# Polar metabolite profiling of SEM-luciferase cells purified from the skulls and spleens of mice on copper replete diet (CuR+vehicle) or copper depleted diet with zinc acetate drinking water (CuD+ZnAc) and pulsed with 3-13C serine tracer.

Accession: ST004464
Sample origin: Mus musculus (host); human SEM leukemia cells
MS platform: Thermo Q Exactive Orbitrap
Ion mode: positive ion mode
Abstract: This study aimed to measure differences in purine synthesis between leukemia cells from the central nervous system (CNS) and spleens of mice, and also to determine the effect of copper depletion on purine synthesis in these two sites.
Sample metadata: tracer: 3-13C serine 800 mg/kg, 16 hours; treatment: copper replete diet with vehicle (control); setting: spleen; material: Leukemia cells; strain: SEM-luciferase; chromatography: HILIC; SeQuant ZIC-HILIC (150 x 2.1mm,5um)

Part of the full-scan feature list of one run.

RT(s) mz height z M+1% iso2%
727 505.943 9.3e5 - - -
727 627.167 3.3e5 - - -
727 427.063 1.9e5 - - -
727 624.977 1.8e5 - - -
727 400.123 1.5e5 - - -
727 178.070 1.4e5 - - -
727 749.919 1.2e5 - - -
727 366.281 1.2e5 - - -
727 217.079 1.1e5 - - -
727 603.902 1.1e5 - - -
728 546.954 9.2e5 1 22 15
728 507.927 4.5e5 - - -
728 522.954 4.1e5 - - -
728 564.965 3.9e5 1 21 -
728 527.908 2.3e5 - - -
728 543.925 1.5e5 - - -
729 112.050 7.6e5 - - -
729 711.901 2.0e5 - - -
729 966.953 1.7e5 - - -
729 303.071 1.3e5 - - -
731 404.003 6.4e5 - - -
731 712.617 1.5e5 - - -
731 370.995 1.4e5 - - -
732 618.416 1.5e5 - - -
734 252.066 2.2e5 - - -
734 352.987 2.0e5 - - -
734 112.086 1.8e5 - - -
734 324.045 1.6e5 - - -
734 640.011 1.3e5 - - -
734 542.025 1.2e5 - - -
734 118.090 1.0e5 - - -
734 159.039 1.0e5 - - -
734 436.317 1.0e5 - - -
735 402.066 1.0e6 - - -
735 486.034 4.8e5 1 24 -
735 289.057 2.0e5 - - -
735 480.069 1.6e5 - - -
735 214.645 1.5e5 - - -
735 364.130 1.5e5 - - -
738 328.061 1.7e6 1 15 -
738 351.135 4.1e5 - - -
738 344.033 3.1e5 - - -
738 288.073 1.7e5 - - -
738 191.163 1.2e5 - - -
739 185.128 4.2e5 - - -
739 403.069 1.3e5 - - -
740 407.021 3.8e5 - - -
741 138.074 1.2e5 - - -
741 411.355 1.1e5 - - -
742 442.338 1.2e5 - - -
742 236.994 1.1e5 - - -
743 614.982 3.2e5 - - -
743 621.034 1.5e5 - - -
743 457.295 1.4e5 - - -
743 413.371 1.3e5 - - -
745 358.237 1.9e5 - - -
745 446.057 1.6e5 - - -
745 326.994 1.3e5 - - -
746 179.128 1.7e5 - - -
748 286.239 4.5e5 - - -
748 255.091 3.4e5 - - -
748 429.363 1.2e5 - - -
749 357.233 1.1e6 - - -
749 334.063 3.8e5 - - -
750 137.070 1.2e6 - - -
752 706.193 1.1e5 - - -
753 142.938 1.4e5 - - -
753 399.123 1.0e5 - - -
754 382.111 1.4e5 - - -
756 164.920 1.1e5 - - -
757 115.086 1.3e6 1 7 -
757 446.069 2.6e5 - - -
757 70.065 2.5e5 - - -
757 413.984 1.2e5 - - -
757 128.106 1.1e5 - - -
759 119.085 1.8e5 - - -
760 933.641 1.5e5 - - -
760 165.087 1.1e5 - - -
761 618.039 1.8e5 - - -
761 988.918 1.7e5 - - -
761 646.995 1.2e5 - - -
761 406.124 1.0e5 - - -
762 257.000 3.5e5 - - -
762 988.685 2.6e5 - - -
762 177.086 1.2e5 - - -
763 988.860 2.5e5 - - -
763 988.802 2.5e5 - - -
763 988.742 2.3e5 - - -
763 274.024 1.5e5 - - -
763 386.074 1.3e5 - - -
763 710.760 1.0e5 - - -
764 390.940 2.1e5 - - -
764 118.090 1.1e5 - - -
766 392.110 1.2e5 - - -
767 189.134 8.1e5 - - -
767 602.989 2.4e5 - - -
767 988.506 2.1e5 - - -
768 598.034 1.1e6 1 21 -
768 404.987 1.1e6 1 12 -
768 710.331 3.5e5 - - -
768 988.976 2.0e5 - - -
768 581.007 1.9e5 - - -
768 585.926 1.5e5 - - -
768 710.617 1.5e5 - - -
768 186.021 1.2e5 - - -
768 988.331 1.0e5 - - -
769 563.944 1.4e6 1 27 20
769 586.960 1.2e6 1 29 18
769 545.932 1.1e6 1 32 22
769 545.947 9.2e5 - - -
769 152.056 6.5e5 - - -
769 604.970 5.7e5 1 35 15
769 562.960 4.6e5 - - -
769 422.013 3.2e5 - - -
769 243.152 2.1e5 - - -
769 580.970 2.1e5 - - -
769 215.079 1.5e5 - - -
769 643.909 1.3e5 - - -
769 561.920 1.0e5 - - -
770 617.789 1.4e5 - - -
770 567.913 1.1e5 - - -
771 293.088 1.1e5 - - -
771 152.053 1.0e5 - - -
771 96.080 1.0e5 - - -
773 444.006 6.7e5 1 17 -
774 567.929 2.3e5 - - -
774 526.973 1.2e5 - - -
774 933.529 1.1e5 - - -
775 366.048 1.1e6 1 14 -
775 307.065 4.8e5 - - -
775 364.049 2.2e5 - - -
775 988.858 2.1e5 - - -
775 993.483 1.4e5 - - -
775 263.080 1.1e5 - - -
776 371.003 2.7e5 - - -
776 988.448 2.1e5 - - -
776 331.016 2.0e5 - - -
776 988.390 1.5e5 - - -
776 254.102 1.2e5 - - -
781 988.922 1.3e5 - - -
784 119.085 2.0e5 - - -
785 144.101 2.2e5 - - -
787 988.624 1.5e5 - - -
791 618.040 1.1e5 - - -
792 309.029 3.0e5 - - -
792 372.034 2.0e5 - - -
792 119.085 1.7e5 - - -
796 117.113 1.3e5 - - -
796 710.617 1.2e5 - - -
797 367.075 1.1e6 - - -
797 142.947 1.3e5 - - -
802 449.311 2.0e5 - - -
802 142.938 1.6e5 - - -
802 119.085 1.5e5 - - -
802 712.330 1.1e5 - - -
802 118.081 1.1e5 - - -
803 179.034 1.4e5 - - -
804 164.920 1.6e5 - - -
804 162.008 1.3e5 - - -
805 128.953 1.5e5 - - -
806 197.016 1.0e5 - - -
808 706.049 1.1e5 - - -
809 325.147 2.6e5 - - -
809 463.978 1.9e5 - - -
810 366.022 7.6e5 - - -
810 429.264 3.0e5 - - -
810 419.059 1.7e5 - - -
810 487.184 1.4e5 - - -
810 396.177 1.3e5 - - -
811 443.279 3.0e5 - - -
812 120.101 1.1e6 - - -
812 687.077 4.5e5 1 31 -
812 498.142 3.8e5 - - -
812 469.101 3.2e5 - - -
812 463.070 2.7e5 - - -
812 425.117 2.7e5 - - -
812 350.310 1.3e5 - - -
812 259.106 1.3e5 - - -
812 785.047 1.2e5 - - -
812 118.090 1.1e5 - - -
812 415.251 1.1e5 - - -
812 432.255 1.1e5 - - -
812 422.013 1.1e5 - - -
813 681.069 4.0e5 1 30 -
813 150.054 1.5e5 - - -
813 952.496 1.3e5 - - -
813 381.995 1.2e5 - - -
815 986.174 1.8e5 - - -
815 395.144 1.8e5 - - -
815 409.123 1.6e5 - - -
815 299.076 1.5e5 - - -
815 441.109 1.3e5 - - -
815 643.112 1.2e5 - - -
815 120.044 1.1e5 - - -
815 492.153 1.0e5 - - -
816 73.902 3.9e5 - - -
816 779.943 3.6e5 - - -
816 73.901 3.1e5 - - -
816 339.087 3.0e5 - - -
816 166.049 2.7e5 - - -
816 119.085 2.3e5 - - -
816 712.187 2.1e5 - - -
816 138.018 2.1e5 - - -
816 216.629 1.4e5 - - -
816 473.235 1.3e5 - - -
816 129.018 1.3e5 - - -
816 708.454 1.2e5 - - -
816 74.014 1.0e5 - - -
817 660.139 9.0e5 1 32 -
817 714.443 8.0e5 - - -
817 715.028 7.4e5 - - -
817 176.033 3.7e5 - - -
817 222.036 3.0e5 - - -
817 268.037 2.6e5 - - -
817 156.028 2.1e5 - - -
817 383.110 2.0e5 - - -
817 734.949 1.8e5 - - -
817 555.113 1.5e5 - - -
817 80.518 1.3e5 - - -
817 281.067 1.2e5 - - -
817 210.074 1.0e5 - - -
818 240.046 5.8e5 1 16 -
818 184.060 1.5e5 - - -
818 174.039 1.4e5 - - -
818 570.423 1.1e5 - - -
818 136.112 1.1e5 - - -
819 857.641 3.6e5 - - -
819 322.047 3.1e5 - - -
819 152.033 2.3e5 - - -
819 161.078 2.0e5 - - -
820 259.106 1.3e5 - - -
820 123.080 1.1e5 - - -
821 714.526 1.1e6 - - -
821 714.360 5.2e5 - - -
821 177.101 3.2e5 - - -
821 194.084 1.6e5 - - -
821 191.138 1.4e5 - - -
821 588.097 1.2e5 - - -
821 254.102 1.1e5 - - -
823 476.167 1.9e5 - - -
823 952.274 1.5e5 - - -
824 714.944 7.1e5 - - -
824 157.169 3.0e5 - - -
824 659.713 2.4e5 - - -
824 659.944 2.2e5 - - -
825 84.080 1.5e6 - - -
825 129.102 7.3e5 - - -
825 191.102 4.1e5 - - -
825 119.085 2.6e5 - - -
825 388.003 2.1e5 - - -
825 170.092 1.5e5 - - -
825 952.942 1.4e5 - - -
825 312.264 1.0e5 - - -
826 779.397 6.8e5 - - -
826 779.305 3.7e5 - - -
826 779.215 3.1e5 - - -
826 857.242 3.0e5 2 90 -
826 257.228 1.6e5 - - -
827 857.141 2.2e5 - - -
827 147.168 1.5e5 - - -
827 234.072 1.3e5 - - -
828 714.860 1.0e6 - - -
828 148.109 4.0e5 - - -
828 857.341 3.3e5 2 82 -
828 358.184 2.7e5 - - -
828 952.608 2.3e5 - - -
828 399.122 2.0e5 - - -
828 112.075 1.8e5 - - -
828 147.120 1.4e5 - - -
828 137.116 1.1e5 - - -
828 275.198 1.1e5 - - -
828 780.125 1.1e5 - - -
830 779.670 7.2e5 - - -
830 245.228 5.4e5 - - -
830 169.094 4.4e5 - - -
830 857.442 3.5e5 - - -
830 857.541 3.1e5 - - -
830 154.123 2.3e5 - - -
830 952.386 1.9e5 3 122 -
830 714.275 1.4e5 - - -
830 293.209 1.1e5 - - -
830 716.525 1.1e5 - - -
831 714.610 1.5e6 - - -
831 714.777 1.5e6 - - -
831 779.760 5.0e5 - - -
831 660.021 2.0e5 - - -
831 129.138 1.8e5 - - -
831 359.147 1.1e5 - - -
832 191.076 5.0e5 - - -
833 779.579 7.4e5 - - -
833 715.111 4.0e5 - - -
833 715.195 2.0e5 - - -
833 413.984 1.0e5 - - -
834 714.693 1.4e6 - - -
834 779.852 5.0e5 - - -
835 621.160 1.4e5 - - -
837 779.487 7.3e5 - - -
838 710.475 1.6e5 - - -
840 780.034 3.1e5 - - -
841 128.070 3.9e5 - - -
841 371.003 1.5e5 - - -
841 659.481 1.3e5 - - -
842 366.048 3.6e5 - - -
844 659.867 2.8e5 - - -
849 659.637 1.5e5 - - -
851 162.008 1.2e5 - - -
851 118.081 1.1e5 - - -
852 175.131 1.3e5 - - -
853 175.108 2.7e5 - - -
853 156.080 1.1e5 - - -
854 175.125 4.8e5 - - -
855 621.159 1.9e5 2 75 -
856 175.055 2.0e5 - - -
856 207.107 1.5e5 - - -
858 176.115 1.6e6 1 9 -
858 130.097 5.2e5 - - -
858 219.080 3.3e5 - - -
858 138.105 1.8e5 - - -
858 828.226 1.8e5 - - -
858 708.454 1.1e5 - - -
859 197.100 9.0e5 1 9 -
859 253.090 1.2e5 - - -
859 122.084 1.1e5 - - -
859 127.097 1.1e5 - - -
859 179.090 1.1e5 - - -
860 158.092 9.9e5 1 9 -
860 184.123 6.7e5 - - -
860 428.011 6.4e5 1 15 -
860 219.106 2.4e5 - - -
860 157.108 1.6e5 - - -
860 952.608 1.3e5 - - -
860 432.255 1.1e5 - - -
861 184.129 2.9e5 - - -
861 119.085 2.2e5 - - -
861 175.103 1.4e5 - - -
861 246.231 1.2e5 - - -
861 167.103 1.2e5 - - -
862 258.102 1.5e6 - - -
862 70.065 3.2e5 - - -
862 175.128 3.1e5 - - -
862 333.072 2.2e5 - - -
862 175.106 2.1e5 - - -
862 175.133 1.5e5 - - -
862 298.085 1.4e5 - - -
862 185.076 1.2e5 - - -
863 175.126 7.0e5 - - -
863 175.180 2.2e5 - - -
863 715.194 1.7e5 - - -
863 153.090 1.1e5 - - -
863 185.135 1.1e5 - - -
863 723.478 1.0e5 - - -
863 529.940 1.0e5 - - -
865 117.113 1.4e5 - - -
865 118.090 1.2e5 - - -
873 119.085 1.9e5 - - -
874 828.560 1.3e5 - - -
875 521.031 9.5e5 1 25 8
875 543.012 1.8e5 - - -
880 714.359 1.0e5 - - -
881 451.094 1.4e5 - - -
893 712.331 1.0e5 - - -
895 252.157 1.8e5 - - -
904 119.085 2.0e5 - - -
908 714.943 1.2e5 - - -
908 621.034 1.0e5 - - -
909 119.085 1.9e5 - - -
916 119.085 1.9e5 - - -
918 621.160 2.1e5 - - -
920 190.107 2.0e5 - - -
920 868.877 1.1e5 - - -
922 434.931 4.2e5 1 21 -
922 458.006 1.2e5 - - -
923 429.976 9.0e5 1 15 -
923 336.312 2.8e5 - - -
923 450.904 2.0e5 - - -
924 456.912 6.2e5 1 19 -
924 554.871 1.7e5 - - -
925 310.099 1.3e5 - - -
927 415.367 1.2e5 - - -
927 618.040 1.0e5 - - -
928 710.045 4.8e5 - - -
928 284.187 1.6e5 - - -
928 714.944 1.1e5 - - -
929 119.085 2.4e5 - - -
938 714.777 1.4e5 - - -
940 621.661 1.6e5 - - -
942 175.147 1.5e5 - - -
942 618.165 1.0e5 - - -
945 621.536 1.9e5 - - -
945 827.892 1.8e5 - - -
945 432.363 1.4e5 - - -
945 712.187 1.3e5 - - -
947 397.357 1.0e5 - - -
949 828.225 2.3e5 - - -
950 714.527 1.8e5 - - -
952 116.045 2.6e5 - - -
952 828.560 1.6e5 - - -
952 617.789 1.1e5 - - -
956 618.040 1.4e5 - - -
959 431.359 4.8e5 - - -
